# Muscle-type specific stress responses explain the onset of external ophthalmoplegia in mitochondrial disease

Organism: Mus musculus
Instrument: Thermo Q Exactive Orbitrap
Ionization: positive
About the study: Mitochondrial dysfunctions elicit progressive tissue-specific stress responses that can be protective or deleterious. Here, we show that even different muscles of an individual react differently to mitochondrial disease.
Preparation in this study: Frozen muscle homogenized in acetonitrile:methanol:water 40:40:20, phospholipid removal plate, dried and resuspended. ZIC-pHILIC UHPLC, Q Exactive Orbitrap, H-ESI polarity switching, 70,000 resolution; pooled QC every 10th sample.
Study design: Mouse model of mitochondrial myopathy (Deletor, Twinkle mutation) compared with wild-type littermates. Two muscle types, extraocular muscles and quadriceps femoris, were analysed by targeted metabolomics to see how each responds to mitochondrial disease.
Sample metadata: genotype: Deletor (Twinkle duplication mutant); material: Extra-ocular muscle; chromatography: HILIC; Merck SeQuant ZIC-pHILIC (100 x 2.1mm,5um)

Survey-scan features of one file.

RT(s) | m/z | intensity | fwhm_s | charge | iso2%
370 | 172.206 | 2.1e5 | 37 | - | -
370 | 279.131 | 1.6e5 | 13 | - | -
370 | 307.143 | 8.1e4 | 27 | - | -
371 | 181.053 | 2.2e5 | 19 | - | -
374 | 219.142 | 2.2e6 | 26 | - | -
375 | 255.144 | 9.7e5 | 20 | 1 | -
375 | 137.046 | 9.0e5 | 5 | - | -
375 | 71.049 | 2.5e5 | 7 | - | -
375 | 218.128 | 1.5e5 | 25 | - | -
375 | 277.126 | 9.4e4 | 18 | - | -
375 | 57.034 | 8.7e4 | 15 | - | -
375 | 250.140 | 8.6e4 | 12 | - | -
376 | 252.125 | 4.2e5 | 11 | 1 | -
376 | 104.107 | 3.0e5 | 15 | - | -
376 | 265.139 | 9.0e4 | 21 | - | -
377 | 72.081 | 3.0e5 | 16 | - | -
377 | 201.052 | 1.8e5 | 12 | - | -
377 | 251.129 | 1.1e5 | 9 | - | -
378 | 115.070 | 2.1e6 | 8 | - | -
378 | 242.113 | 9.0e5 | 11 | 1 | -
378 | 114.055 | 3.5e5 | 14 | - | -
378 | 220.143 | 1.2e5 | 21 | - | -
378 | 292.129 | 9.3e4 | 16 | - | -
379 | 103.054 | 3.9e5 | 5 | - | -
379 | 175.108 | 2.2e5 | 9 | - | -
379 | 310.132 | 1.4e5 | 9 | - | -
379 | 186.093 | 1.2e5 | 13 | - | -
381 | 184.118 | 1.0e6 | 20 | 1 | -
381 | 420.222 | 1.5e5 | 15 | - | -
381 | 372.186 | 1.4e5 | 6 | - | -
381 | 59.073 | 1.4e5 | 11 | - | -
381 | 168.065 | 1.3e5 | 12 | - | -
381 | 292.121 | 1.2e5 | 11 | - | -
381 | 159.065 | 8.7e4 | 7 | - | -
382 | 394.199 | 3.1e5 | 12 | - | -
382 | 58.065 | 2.7e5 | 15 | - | -
382 | 219.097 | 1.6e5 | 11 | - | -
382 | 229.170 | 1.6e5 | 25 | - | -
382 | 256.175 | 9.2e4 | 26 | - | -
382 | 253.093 | 8.3e4 | 15 | - | -
383 | 212.149 | 1.2e5 | 26 | - | -
383 | 476.229 | 9.6e4 | 12 | - | -
383 | 235.154 | 8.1e4 | 121 | - | -
384 | 83.049 | 7.9e5 | 9 | - | -
384 | 166.142 | 2.3e5 | 14 | - | -
384 | 149.081 | 1.9e5 | 14 | - | -
384 | 77.038 | 1.8e5 | 6 | - | -
384 | 303.071 | 1.3e5 | 12 | - | -
384 | 392.233 | 1.1e5 | 16 | - | -
384 | 57.034 | 9.1e4 | 18 | - | -
384 | 168.032 | 8.4e4 | 19 | - | -
385 | 281.140 | 1.4e6 | 37 | - | -
385 | 166.092 | 9.0e5 | 20 | - | -
385 | 166.076 | 4.1e5 | 9 | - | -
385 | 404.218 | 4.1e5 | 19 | - | -
385 | 280.144 | 4.0e5 | 34 | - | -
385 | 232.129 | 3.2e5 | 18 | - | -
385 | 331.165 | 2.8e5 | 12 | - | -
385 | 377.174 | 2.1e5 | 19 | - | -
385 | 237.087 | 1.9e5 | 13 | - | -
385 | 70.065 | 1.7e5 | 13 | - | -
385 | 131.070 | 1.1e5 | 30 | - | -
385 | 257.149 | 9.4e4 | 41 | - | -
385 | 198.113 | 9.0e4 | 42 | - | -
386 | 71.049 | 1.2e6 | 9 | - | -
386 | 166.079 | 1.1e6 | 8 | - | -
386 | 332.170 | 9.8e5 | 16 | 1 | -
386 | 193.134 | 2.2e5 | 157 | - | -
386 | 120.075 | 2.0e5 | 9 | - | -
386 | 164.037 | 2.0e5 | 20 | - | -
386 | 91.054 | 1.9e5 | 12 | - | -
386 | 330.166 | 8.8e4 | 15 | - | -
388 | 103.054 | 1.2e6 | 14 | 1 | -
388 | 149.060 | 7.5e5 | 17 | 1 | -
388 | 192.159 | 6.5e5 | 5 | - | -
388 | 137.077 | 6.0e5 | 9 | - | -
388 | 230.152 | 4.8e5 | 25 | - | -
388 | 220.118 | 4.6e5 | 8 | - | -
388 | 189.073 | 4.2e5 | 29 | - | -
388 | 174.149 | 2.9e5 | 6 | - | -
388 | 218.211 | 2.7e5 | 6 | - | -
388 | 239.103 | 2.6e5 | 16 | - | -
388 | 245.077 | 2.5e5 | 18 | - | -
388 | 296.124 | 1.3e5 | 15 | - | -
388 | 79.054 | 1.3e5 | 14 | - | -
388 | 166.314 | 1.2e5 | 10 | - | -
388 | 80.049 | 1.1e5 | 25 | - | -
388 | 148.076 | 8.6e4 | 13 | - | -
389 | 131.045 | 1.9e6 | 15 | 1 | -
389 | 88.039 | 8.5e5 | 15 | - | -
389 | 118.065 | 6.7e5 | 17 | - | -
389 | 167.083 | 6.3e5 | 16 | - | -
389 | 190.086 | 5.9e5 | 16 | 1 | -
389 | 229.145 | 5.1e5 | 15 | - | -
389 | 144.081 | 4.8e5 | 16 | - | -
389 | 226.082 | 4.1e5 | 16 | - | -
389 | 227.139 | 3.8e5 | 34 | - | -
389 | 77.038 | 2.0e5 | 8 | - | -
389 | 410.155 | 1.9e5 | 13 | - | -
389 | 266.134 | 1.5e5 | 13 | - | -
389 | 383.131 | 1.4e5 | 16 | - | -
389 | 185.053 | 1.4e5 | 16 | - | -
389 | 210.170 | 1.3e5 | 75 | - | -
389 | 405.221 | 1.2e5 | 19 | - | -
389 | 121.078 | 1.1e5 | 20 | - | -
389 | 123.080 | 9.2e4 | 20 | - | -
389 | 199.180 | 9.0e4 | 19 | - | -
389 | 200.128 | 8.7e4 | 16 | - | -
389 | 119.073 | 8.3e4 | 15 | - | -
390 | 328.150 | 1.7e6 | 12 | 1 | -
390 | 445.223 | 8.8e5 | 19 | - | -
390 | 131.049 | 7.9e5 | 16 | 1 | -
390 | 207.113 | 7.2e5 | 17 | 1 | -
390 | 302.160 | 7.1e5 | 19 | 1 | -
390 | 222.054 | 3.3e5 | 13 | - | -
390 | 93.070 | 2.9e5 | 16 | - | -
390 | 91.054 | 2.1e5 | 15 | - | -
390 | 163.071 | 1.8e5 | 13 | - | -
390 | 391.284 | 1.5e5 | 153 | - | -
390 | 524.182 | 1.2e5 | 20 | - | -
390 | 165.860 | 1.0e5 | 7 | - | -
390 | 201.027 | 8.7e4 | 10 | - | -
390 | 57.288 | 8.4e4 | 25 | - | -
391 | 263.130 | 2.7e5 | 36 | - | -
391 | 112.076 | 2.6e5 | 27 | - | -
391 | 120.076 | 2.0e5 | 14 | - | -
391 | 107.049 | 2.0e5 | 17 | - | -
391 | 146.027 | 1.8e5 | 15 | - | -
391 | 295.123 | 1.6e5 | 15 | - | -
391 | 133.061 | 1.4e5 | 19 | - | -
391 | 330.123 | 1.3e5 | 12 | - | -
391 | 318.100 | 1.0e5 | 21 | - | -
391 | 381.085 | 8.6e4 | 20 | - | -
391 | 397.059 | 8.5e4 | 18 | - | -
391 | 404.187 | 8.3e4 | 28 | - | -
392 | 120.074 | 3.6e5 | 26 | 1 | -
392 | 205.047 | 1.6e5 | 30 | - | -
392 | 113.035 | 1.4e5 | 21 | - | -
392 | 410.217 | 1.3e5 | 14 | - | -
393 | 166.073 | 5.2e5 | 15 | - | -
393 | 250.051 | 4.2e5 | 29 | - | -
393 | 166.109 | 1.5e5 | 15 | - | -
393 | 236.141 | 1.4e5 | 18 | - | -
393 | 148.133 | 1.0e5 | 12 | - | -
395 | 101.060 | 2.0e6 | 27 | 1 | -
395 | 83.049 | 1.2e6 | 21 | 1 | -
395 | 318.191 | 3.8e5 | 28 | - | -
395 | 89.060 | 3.3e5 | 32 | - | -
395 | 319.096 | 3.2e5 | 25 | - | -
395 | 303.121 | 3.2e5 | 25 | - | -
395 | 254.140 | 3.0e5 | 35 | - | -
395 | 166.098 | 2.8e5 | 16 | - | -
395 | 105.074 | 2.7e5 | 29 | - | -
395 | 331.002 | 2.2e5 | 34 | - | -
395 | 472.174 | 1.7e5 | 15 | - | -
395 | 126.066 | 1.6e5 | 18 | - | -
395 | 253.144 | 1.3e5 | 30 | - | -
395 | 299.170 | 1.2e5 | 35 | - | -
395 | 281.148 | 8.4e4 | 20 | - | -
396 | 160.097 | 1.1e6 | 27 | 1 | -
396 | 159.063 | 4.8e5 | 21 | - | -
396 | 139.098 | 3.1e5 | 14 | - | -
396 | 237.114 | 2.0e5 | 35 | - | -
396 | 402.192 | 1.9e5 | 21 | - | -
396 | 282.143 | 1.9e5 | 34 | - | -
396 | 311.101 | 1.5e5 | 22 | - | -
396 | 82.065 | 1.3e5 | 25 | - | -
396 | 524.228 | 1.1e5 | 18 | - | -
396 | 203.081 | 1.1e5 | 18 | - | -
396 | 136.076 | 1.1e5 | 32 | - | -
396 | 231.251 | 9.4e4 | 8 | - | -
397 | 215.139 | 2.4e5 | 20 | - | -
397 | 137.086 | 1.9e5 | 13 | - | -
397 | 283.129 | 1.7e5 | 20 | - | -
397 | 206.102 | 1.2e5 | 19 | - | -
397 | 168.069 | 9.3e4 | 26 | - | -
398 | 71.049 | 1.7e6 | 23 | 1 | -
398 | 384.203 | 3.2e5 | 32 | 1 | -
398 | 320.295 | 1.3e5 | 50 | - | -
398 | 237.054 | 1.2e5 | 15 | - | -
398 | 383.206 | 8.4e4 | 19 | - | -
399 | 330.060 | 5.0e5 | 15 | 1 | -
399 | 523.225 | 4.2e5 | 22 | - | -
399 | 155.111 | 2.1e5 | 15 | - | -
399 | 275.171 | 1.7e5 | 14 | - | -
399 | 64.016 | 1.0e5 | 37 | - | -
399 | 118.090 | 9.3e4 | 15 | - | -
399 | 297.153 | 9.0e4 | 15 | - | -
400 | 298.167 | 8.3e5 | 37 | - | -
400 | 248.237 | 6.2e5 | 44 | - | -
400 | 221.092 | 2.0e5 | 18 | - | -
403 | 319.140 | 9.2e4 | 14 | - | -
404 | 159.076 | 4.6e5 | 16 | - | -
404 | 297.170 | 2.1e5 | 37 | - | -
404 | 171.101 | 8.7e4 | 13 | - | -
405 | 138.043 | 1.9e6 | 5 | - | -
405 | 89.071 | 1.4e5 | 41 | - | -
406 | 161.092 | 1.4e6 | 20 | 1 | -
406 | 269.124 | 3.2e5 | 15 | - | -
406 | 280.138 | 1.4e5 | 16 | - | -
407 | 188.164 | 2.7e5 | 29 | - | -
407 | 307.151 | 2.1e5 | 23 | - | -
409 | 327.008 | 4.7e5 | 159 | - | -
409 | 118.082 | 1.0e5 | 11 | - | -
410 | 276.181 | 1.0e6 | 22 | 1 | -
410 | 329.005 | 4.8e5 | 158 | - | -
410 | 573.173 | 1.7e5 | 15 | - | -
410 | 246.206 | 1.3e5 | 18 | - | -
410 | 306.264 | 1.3e5 | 19 | - | -
410 | 309.227 | 1.1e5 | 41 | - | -
410 | 98.060 | 1.1e5 | 22 | - | -
410 | 76.039 | 1.1e5 | 12 | - | -
411 | 250.105 | 6.7e5 | 19 | - | -
411 | 154.072 | 5.1e5 | 10 | - | -
411 | 303.129 | 4.0e5 | 19 | - | -
411 | 297.131 | 3.8e5 | 14 | - | -
411 | 183.102 | 2.7e5 | 157 | - | -
411 | 249.241 | 1.9e5 | 15 | - | -
411 | 143.107 | 1.2e5 | 12 | - | -
411 | 267.159 | 9.9e4 | 15 | - | -
412 | 82.053 | 1.5e6 | 44 | 1 | 4
412 | 163.133 | 6.5e5 | 45 | - | -
412 | 137.057 | 3.9e5 | 8 | - | -
412 | 73.065 | 2.0e5 | 19 | - | -
412 | 110.035 | 1.7e5 | 14 | - | -
412 | 136.038 | 1.6e5 | 14 | - | -
412 | 99.092 | 1.3e5 | 26 | - | -
412 | 117.091 | 1.2e5 | 15 | - | -
412 | 98.096 | 1.2e5 | 10 | - | -
412 | 157.097 | 1.0e5 | 43 | - | -
412 | 199.097 | 8.8e4 | 18 | - | -
413 | 119.035 | 7.1e5 | 15 | - | -
413 | 160.062 | 3.1e5 | 16 | - | -
413 | 172.097 | 1.8e5 | 13 | - | -
413 | 371.315 | 1.8e5 | 159 | - | -
413 | 222.149 | 1.7e5 | 20 | - | -
413 | 128.071 | 1.7e5 | 24 | - | -
413 | 180.160 | 1.0e5 | 14 | - | -
414 | 187.108 | 1.8e6 | 13 | 1 | -
414 | 88.076 | 1.5e6 | 13 | - | -
414 | 190.107 | 1.3e6 | 47 | 1 | -
414 | 178.072 | 7.3e5 | 14 | - | -
414 | 197.078 | 6.8e5 | 15 | - | -
414 | 171.149 | 6.5e5 | 91 | - | -
414 | 197.113 | 6.2e5 | 10 | - | -
414 | 182.104 | 5.2e5 | 15 | - | -
414 | 193.143 | 4.5e5 | 163 | - | -
414 | 262.116 | 4.2e5 | 26 | - | -
414 | 104.107 | 3.4e5 | 8 | - | -
414 | 212.118 | 3.3e5 | 97 | - | -
414 | 217.118 | 3.3e5 | 10 | - | -
414 | 55.029 | 3.2e5 | 7 | - | -
414 | 205.143 | 2.6e5 | 42 | - | -
414 | 167.107 | 2.4e5 | 19 | - | -
414 | 246.133 | 2.0e5 | 47 | - | -
414 | 186.112 | 1.9e5 | 12 | - | -
414 | 67.029 | 1.8e5 | 31 | - | -
414 | 142.123 | 1.6e5 | 15 | - | -
414 | 200.054 | 1.1e5 | 19 | - | -
416 | 130.050 | 1.9e6 | 20 | 1 | -
416 | 190.082 | 3.4e5 | 20 | - | -
416 | 117.102 | 1.9e5 | 19 | - | -
416 | 224.114 | 1.8e5 | 12 | - | -
416 | 495.141 | 1.6e5 | 33 | - | -
416 | 279.159 | 1.6e5 | 12 | - | -
416 | 95.024 | 1.4e5 | 15 | - | -
416 | 200.128 | 1.3e5 | 29 | - | -
416 | 132.138 | 1.1e5 | 12 | - | -
416 | 392.233 | 9.9e4 | 21 | - | -
417 | 311.040 | 4.0e5 | 22 | - | -
417 | 137.031 | 3.2e5 | 15 | - | -
418 | 102.066 | 1.9e6 | 7 | - | -
418 | 295.066 | 9.5e5 | 20 | - | -
418 | 192.123 | 9.8e4 | 16 | - | -
419 | 137.054 | 7.1e5 | 15 | - | -
419 | 203.183 | 6.0e5 | 5 | - | -
419 | 192.159 | 5.0e5 | 5 | - | -
419 | 274.081 | 2.4e5 | 19 | - | -
419 | 234.206 | 1.3e5 | 32 | - | -
419 | 229.143 | 1.2e5 | 9 | - | -
419 | 236.164 | 9.5e4 | 23 | - | -
420 | 137.052 | 1.6e6 | 13 | - | -
420 | 137.041 | 1.4e6 | 8 | - | -
420 | 58.065 | 2.8e5 | 10 | - | -
420 | 408.209 | 1.3e5 | 27 | - | -
423 | 198.087 | 5.2e5 | 22 | - | -
423 | 61.053 | 3.5e5 | 12 | - | -
423 | 61.028 | 3.1e5 | 8 | - | -
423 | 154.063 | 1.5e5 | 15 | - | -
423 | 78.066 | 8.5e4 | 14 | - | -
424 | 62.043 | 1.6e6 | 25 | - | -
424 | 62.037 | 1.0e6 | 14 | - | -
424 | 122.069 | 2.3e5 | 20 | - | -
424 | 186.185 | 1.9e5 | 30 | - | -
424 | 392.232 | 8.7e4 | 9 | - | -
425 | 69.045 | 1.8e6 | 5 | - | -
425 | 192.159 | 6.0e5 | 6 | - | -
427 | 61.045 | 2.3e5 | 9 | - | -
428 | 327.141 | 4.6e5 | 18 | - | -
428 | 173.092 | 1.9e5 | 13 | - | -
428 | 59.073 | 1.9e5 | 6 | - | -
428 | 203.074 | 1.3e5 | 6 | - | -
428 | 195.099 | 1.2e5 | 9 | - | -
430 | 61.028 | 2.8e5 | 5 | - | -
430 | 353.145 | 1.3e5 | 39 | - | -
430 | 61.091 | 1.1e5 | 7 | - | -
430 | 172.169 | 9.2e4 | 14 | - | -
431 | 137.041 | 6.4e5 | 7 | - | -
431 | 219.097 | 5.7e5 | 19 | - | -
431 | 197.059 | 3.7e5 | 13 | - | -
431 | 176.139 | 2.9e5 | 9 | - | -
431 | 172.133 | 1.2e5 | 29 | - | -
431 | 310.139 | 1.1e5 | 12 | - | -
431 | 136.076 | 8.9e4 | 12 | - | -
431 | 176.128 | 8.4e4 | 16 | - | -
431 | 184.068 | 8.1e4 | 15 | - | -
432 | 58.065 | 7.0e5 | 8 | - | -
432 | 144.097 | 1.3e5 | 11 | - | -
432 | 145.099 | 9.7e4 | 15 | - | -
432 | 235.154 | 8.5e4 | 12 | - | -
432 | 423.182 | 8.1e4 | 9 | - | -
433 | 85.028 | 1.6e5 | 12 | - | -
433 | 200.045 | 1.1e5 | 15 | - | -
433 | 313.175 | 8.1e4 | 7 | - | -
433 | 259.079 | 8.1e4 | 9 | - | -
434 | 364.136 | 8.1e5 | 14 | 1 | -
434 | 455.188 | 4.0e5 | 9 | - | -
434 | 381.071 | 2.7e5 | 18 | - | -
434 | 549.198 | 9.8e4 | 16 | - | -
437 | 228.098 | 1.6e6 | 18 | - | -
437 | 192.160 | 7.9e5 | 6 | - | -
437 | 242.158 | 3.5e5 | 134 | - | -
437 | 246.206 | 2.1e5 | 13 | - | -
437 | 118.081 | 1.4e5 | 8 | - | -
437 | 60.081 | 1.1e5 | 17 | - | -
438 | 219.086 | 4.1e5 | 16 | - | -
438 | 397.059 | 2.9e5 | 20 | - | -
438 | 129.102 | 9.9e4 | 28 | - | -
439 | 276.101 | 2.1e6 | 21 | 1 | 6
439 | 141.066 | 9.3e5 | 6 | - | -
439 | 58.065 | 8.8e5 | 14 | - | -
439 | 116.107 | 7.1e5 | 28 | 1 | -
439 | 381.085 | 3.2e5 | 20 | - | -
439 | 132.095 | 2.3e5 | 15 | - | -
439 | 200.085 | 1.8e5 | 21 | - | -
439 | 166.053 | 1.7e5 | 14 | - | -
439 | 120.065 | 1.0e5 | 27 | - | -
439 | 133.061 | 1.0e5 | 12 | - | -
439 | 244.111 | 9.6e4 | 13 | - | -
440 | 112.051 | 1.6e6 | 18 | 1 | -
440 | 82.053 | 1.5e6 | 79 | - | -
440 | 229.101 | 1.7e5 | 22 | - | -
440 | 152.071 | 1.0e5 | 28 | - | -
440 | 306.181 | 8.9e4 | 8 | - | -
441 | 246.108 | 1.3e5 | 14 | - | -
441 | 159.113 | 1.1e5 | 17 | - | -
441 | 193.155 | 9.7e4 | 6 | - | -
441 | 376.233 | 8.7e4 | 14 | - | -
442 | 145.061 | 1.6e6 | 5 | - | -
442 | 85.028 | 5.2e5 | 8 | - | -
442 | 132.096 | 4.9e5 | 19 | - | -
442 | 237.097 | 4.2e5 | 18 | - | -
442 | 148.060 | 4.2e5 | 23 | - | -
442 | 266.151 | 3.6e5 | 15 | - | -
442 | 229.143 | 1.5e5 | 18 | - | -
442 | 328.160 | 1.2e5 | 14 | - | -
442 | 71.049 | 1.2e5 | 19 | - | -
442 | 119.082 | 8.5e4 | 22 | - | -
444 | 132.097 | 6.4e5 | 12 | - | -
444 | 200.237 | 3.5e5 | 29 | - | -
444 | 310.176 | 2.3e5 | 13 | - | -
444 | 134.109 | 2.1e5 | 15 | - | -
444 | 357.088 | 1.9e5 | 15 | - | -
444 | 262.111 | 1.1e5 | 8 | - | -
444 | 391.284 | 1.1e5 | 14 | - | -
444 | 284.161 | 9.3e4 | 15 | - | -
444 | 377.203 | 9.1e4 | 5 | - | -
444 | 319.140 | 8.4e4 | 10 | - | -
445 | 261.127 | 1.7e6 | 14 | 1 | -
445 | 141.066 | 1.4e6 | 12 | 1 | -
445 | 368.191 | 7.0e5 | 14 | 1 | -
445 | 688.155 | 3.0e5 | 14 | - | -
445 | 462.166 | 2.6e5 | 19 | - | -
445 | 90.091 | 1.9e5 | 14 | - | -
445 | 200.165 | 1.4e5 | 22 | - | -
445 | 222.170 | 1.3e5 | 30 | - | -
445 | 243.170 | 1.2e5 | 14 | - | -
445 | 134.081 | 1.1e5 | 23 | - | -
445 | 155.045 | 9.1e4 | 8 | - | -
446 | 490.198 | 1.4e6 | 14 | 1 | -
446 | 370.233 | 7.3e5 | 14 | 1 | -
446 | 327.008 | 5.6e5 | 34 | - | -
446 | 328.223 | 4.1e5 | 26 | - | -
446 | 216.123 | 1.5e5 | 14 | - | -
446 | 188.201 | 1.4e5 | 21 | - | -
446 | 186.087 | 1.4e5 | 12 | - | -
446 | 717.198 | 1.3e5 | 12 | - | -
446 | 138.084 | 1.3e5 | 9 | - | -
446 | 404.228 | 1.3e5 | 10 | - | -
446 | 646.287 | 1.1e5 | 7 | - | -
